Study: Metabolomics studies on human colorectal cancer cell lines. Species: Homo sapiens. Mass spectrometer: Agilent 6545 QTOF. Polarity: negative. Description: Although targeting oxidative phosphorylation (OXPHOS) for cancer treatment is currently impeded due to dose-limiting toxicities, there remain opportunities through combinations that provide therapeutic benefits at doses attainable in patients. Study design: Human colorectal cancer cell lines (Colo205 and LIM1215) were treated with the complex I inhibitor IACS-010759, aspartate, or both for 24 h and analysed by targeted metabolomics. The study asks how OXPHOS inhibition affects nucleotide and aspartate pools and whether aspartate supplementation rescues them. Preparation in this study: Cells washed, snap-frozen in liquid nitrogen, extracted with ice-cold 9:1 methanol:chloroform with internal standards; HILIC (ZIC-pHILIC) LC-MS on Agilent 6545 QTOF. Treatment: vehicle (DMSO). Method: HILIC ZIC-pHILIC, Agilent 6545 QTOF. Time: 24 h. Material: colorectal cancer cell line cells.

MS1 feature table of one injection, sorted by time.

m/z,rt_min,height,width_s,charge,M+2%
287.132,11.87,2.2e3,26,-,-
488.962,11.87,2.1e3,262,-,-
213.013,11.88,8.7e3,25,-,-
130.040,11.88,7.2e3,22,-,-
130.054,11.88,4.1e3,19,-,-
281.132,11.89,2.9e3,27,-,-
267.160,11.89,2.6e3,100,-,-
283.164,11.89,2.5e3,26,-,-
281.111,11.90,6.0e3,22,-,-
280.063,11.90,3.1e3,18,-,-
150.033,11.92,4.5e3,27,-,-
255.231,11.92,2.7e3,7,-,-
438.965,11.93,2.2e3,212,-,-
239.158,11.94,4.1e3,91,-,-
344.999,11.94,3.8e3,97,-,-
111.020,11.95,8.7e3,26,-,-
257.078,11.95,3.6e3,20,-,-
112.028,11.95,2.2e3,20,-,-
223.170,11.96,2.6e3,72,-,-
224.022,11.96,2.2e3,23,-,-
257.098,11.97,2.0e3,24,-,-
190.031,11.98,5.6e3,582,-,-
394.998,11.99,4.4e3,8,-,-
544.992,11.99,2.5e3,14,-,-
379.976,11.99,2.4e3,22,-,-
120.053,12.01,4.9e3,10,-,-
494.994,12.01,3.0e3,11,-,-
416.111,12.02,2.6e3,4,-,-
155.025,12.03,4.0e3,30,-,-
444.996,12.03,3.4e3,3,-,-
304.051,12.03,2.1e3,12,-,-
326.031,12.04,3.1e3,64,-,-
191.017,12.05,2.2e3,14,-,-
435.105,12.06,5.0e3,11,-,-
303.999,12.06,2.6e3,11,-,-
139.014,12.07,2.1e3,16,-,-
295.002,12.07,2.0e3,14,-,-
538.958,12.07,1.9e3,177,-,-
126.919,12.09,8.7e3,392,-,-
416.112,12.09,2.7e3,5,-,-
131.009,12.10,8.2e3,26,-,-
331.001,12.10,2.5e3,23,-,-
245.004,12.10,2.2e3,41,-,-
131.024,12.11,3.8e3,27,-,-
418.099,12.11,3.6e3,13,-,-
173.057,12.11,2.6e3,24,-,-
120.053,12.13,4.6e3,9,-,-
325.205,12.13,2.6e3,30,-,-
96.990,12.13,2.2e3,9,-,-
208.028,12.13,2.0e3,21,-,-
253.049,12.15,2.3e3,26,-,-
353.099,12.15,2.0e3,9,-,-
560.899,12.16,5.5e3,7,-,-
435.106,12.20,3.7e3,24,-,-
228.931,12.20,2.0e3,42,-,-
189.032,12.22,3.1e3,11,-,-
373.084,12.22,2.7e3,78,-,-
140.986,12.22,2.4e3,14,-,-
189.048,12.22,2.0e3,4,-,-
188.093,12.23,2.2e3,47,-,-
147.029,12.28,4.4e3,29,-,-
295.001,12.28,2.0e3,11,-,-
187.090,12.29,7.2e3,21,-,-
245.918,12.29,2.4e3,187,-,-
293.176,12.31,3.7e3,213,-,-
304.052,12.31,3.6e3,26,-,-
562.899,12.31,3.1e3,5,-,-
298.913,12.31,2.4e3,49,-,-
87.009,12.32,2.6e3,32,-,-
304.073,12.32,2.0e3,29,-,-
120.053,12.33,5.1e3,7,-,-
235.007,12.34,3.5e3,103,-,-
173.081,12.36,3.6e3,22,-,-
189.033,12.36,2.9e3,11,-,-
126.033,12.36,2.4e3,24,-,-
138.001,12.38,3.3e3,30,-,-
192.034,12.38,2.3e3,26,-,-
178.072,12.38,2.3e3,19,-,-
326.051,12.38,2.2e3,20,-,-
139.014,12.38,2.1e3,11,-,-
126.020,12.39,4.5e3,22,-,-
352.098,12.39,4.4e3,7,-,-
144.045,12.39,4.4e3,36,-,-
603.986,12.39,2.4e3,5,-,-
144.030,12.40,6.3e3,18,-,-
131.105,12.40,4.8e3,22,-,-
61.003,12.40,2.7e3,26,-,-
60.019,12.40,2.0e3,165,-,-
60.994,12.41,5.3e3,22,-,-
247.166,12.42,2.5e3,18,-,-
170.081,12.45,2.3e3,30,-,-
116.071,12.46,4.1e3,26,-,-
243.086,12.46,1.9e3,32,-,-
444.996,12.47,3.3e3,18,-,-
72.056,12.48,4.0e3,20,-,-
321.012,12.48,2.7e3,25,-,-
104.035,12.49,8.9e3,20,-,-
72.046,12.49,8.1e3,21,-,-
293.098,12.49,2.0e3,5,-,-
84.057,12.50,6.4e3,22,-,-
